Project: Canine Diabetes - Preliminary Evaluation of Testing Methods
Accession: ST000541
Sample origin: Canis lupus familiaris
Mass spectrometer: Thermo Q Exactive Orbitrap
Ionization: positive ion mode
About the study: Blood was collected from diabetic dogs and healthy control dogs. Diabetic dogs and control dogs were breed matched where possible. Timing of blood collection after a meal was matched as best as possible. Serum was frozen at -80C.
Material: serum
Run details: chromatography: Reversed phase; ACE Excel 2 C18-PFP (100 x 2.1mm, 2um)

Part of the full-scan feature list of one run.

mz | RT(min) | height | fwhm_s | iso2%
367.1492 | 7.41 | 1.7e5 | 4 | -
90.5066 | 7.41 | 1.3e5 | 12 | -
90.5497 | 7.41 | 1.1e5 | 5 | -
154.0859 | 7.41 | 9.4e4 | 3 | -
143.0728 | 7.43 | 4.3e5 | 3 | -
144.0806 | 7.43 | 4.0e5 | 4 | -
188.1277 | 7.43 | 2.3e5 | 3 | -
160.0753 | 7.43 | 1.9e5 | 3 | -
262.0138 | 7.43 | 1.9e5 | 3 | -
180.5194 | 7.43 | 1.8e5 | 3 | -
189.5248 | 7.43 | 1.6e5 | 3 | -
218.9692 | 7.43 | 9.5e4 | 6 | -
232.1538 | 7.44 | 8.1e5 | 3 | -
224.0676 | 7.44 | 7.2e5 | 3 | -
113.0959 | 7.44 | 4.0e5 | 3 | -
83.5169 | 7.44 | 1.5e5 | 9 | -
314.1801 | 7.44 | 1.4e5 | 3 | -
197.1280 | 7.44 | 1.2e5 | 3 | -
136.1119 | 7.47 | 3.7e5 | 4 | -
223.1070 | 7.47 | 2.6e5 | 3 | -
231.1697 | 7.47 | 1.8e5 | 3 | -
206.0443 | 7.48 | 1.6e5 | 3 | -
232.1173 | 7.48 | 1.6e5 | 3 | -
182.1150 | 7.48 | 1.0e5 | 4 | -
204.1225 | 7.48 | 7.8e4 | 4 | -
132.0806 | 7.49 | 1.6e5 | 7 | -
179.0677 | 7.49 | 1.3e5 | 4 | -
133.0758 | 7.49 | 9.0e4 | 6 | -
170.0807 | 7.51 | 1.4e5 | 3 | -
281.1125 | 7.51 | 9.5e4 | 3 | -
82.0192 | 7.51 | 8.1e4 | 26 | -
243.1822 | 7.52 | 3.4e5 | 5 | -
183.1126 | 7.52 | 3.1e5 | 3 | -
77.9985 | 7.52 | 1.6e5 | 5 | -
135.0620 | 7.52 | 1.5e5 | 9 | -
218.0806 | 7.53 | 7.9e5 | 2 | -
97.9913 | 7.53 | 5.2e5 | 287 | -
173.0298 | 7.53 | 4.6e5 | 198 | -
349.1824 | 7.53 | 2.6e5 | 3 | -
180.0991 | 7.53 | 2.5e5 | 9 | -
327.2001 | 7.53 | 2.0e5 | 3 | -
158.1173 | 7.55 | 1.4e5 | 11 | -
74.0601 | 7.57 | 3.9e5 | 39 | -
131.1065 | 7.57 | 2.3e5 | 9 | -
117.0908 | 7.57 | 2.3e5 | 9 | -
194.1747 | 7.57 | 2.1e5 | 9 | -
102.0069 | 7.57 | 2.1e5 | 9 | -
166.1435 | 7.57 | 2.0e5 | 10 | -
172.1021 | 7.57 | 1.9e5 | 10 | -
248.0040 | 7.57 | 1.7e5 | 3 | -
156.1016 | 7.57 | 1.2e5 | 4 | -
171.0651 | 7.57 | 1.1e5 | 3 | -
128.0490 | 7.57 | 8.5e4 | 3 | -
82.0190 | 7.57 | 8.3e4 | 3 | -
224.0911 | 7.58 | 3.0e5 | 3 | -
73.0648 | 7.58 | 2.5e5 | 11 | -
193.9732 | 7.58 | 1.1e5 | 44 | -
152.0360 | 7.58 | 9.6e4 | 3 | -
183.1125 | 7.60 | 4.7e5 | 3 | -
83.5169 | 7.61 | 1.8e5 | 7 | -
79.0178 | 7.62 | 8.6e5 | 20 | -
261.1222 | 7.62 | 5.7e5 | 3 | -
292.0673 | 7.62 | 1.7e5 | 3 | -
164.5611 | 7.62 | 1.7e5 | 3 | -
84.0575 | 7.62 | 1.3e5 | 5 | -
163.0521 | 7.64 | 9.4e5 | 4 | -
74.0234 | 7.64 | 9.4e5 | 2 | -
143.0722 | 7.64 | 8.7e5 | 3 | -
221.0924 | 7.64 | 6.5e5 | 3 | -
162.1099 | 7.64 | 5.5e5 | 3 | -
224.0703 | 7.64 | 5.3e5 | 2 | -
170.0600 | 7.64 | 5.2e5 | 2 | -
115.0532 | 7.64 | 4.5e5 | 3 | -
190.0839 | 7.64 | 3.7e5 | 3 | -
204.0894 | 7.64 | 3.0e5 | 3 | -
113.0354 | 7.64 | 3.0e5 | 5 | -
447.1325 | 7.64 | 2.8e5 | 2 | -
134.0929 | 7.64 | 2.4e5 | 3 | -
249.0599 | 7.64 | 2.4e5 | 4 | -
158.0596 | 7.64 | 1.9e5 | 3 | -
305.0205 | 7.64 | 1.9e5 | 2 | -
89.0378 | 7.64 | 1.2e5 | 2 | -
175.0870 | 7.64 | 8.1e4 | 3 | -
111.5407 | 7.65 | 7.5e5 | 5 | -
84.0637 | 7.65 | 6.7e5 | 3 | -
217.0961 | 7.65 | 5.6e5 | 2 | -
151.5442 | 7.65 | 5.2e5 | 4 | -
142.5388 | 7.65 | 3.8e5 | 4 | -
157.0758 | 7.65 | 3.1e5 | 3 | -
151.0348 | 7.65 | 3.0e5 | 262 | -
225.1516 | 7.65 | 1.7e5 | 5 | -
138.0547 | 7.66 | 6.8e5 | 4 | -
120.0442 | 7.66 | 5.3e5 | 3 | -
314.0868 | 7.66 | 1.1e5 | 4 | -
108.5363 | 7.66 | 1.0e5 | 4 | -
123.0402 | 7.67 | 1.1e5 | 217 | -
82.0191 | 7.67 | 8.6e4 | 12 | -
124.0756 | 7.68 | 2.7e5 | 3 | -
215.1248 | 7.69 | 3.3e5 | 7 | -
226.1045 | 7.69 | 3.2e5 | 3 | -
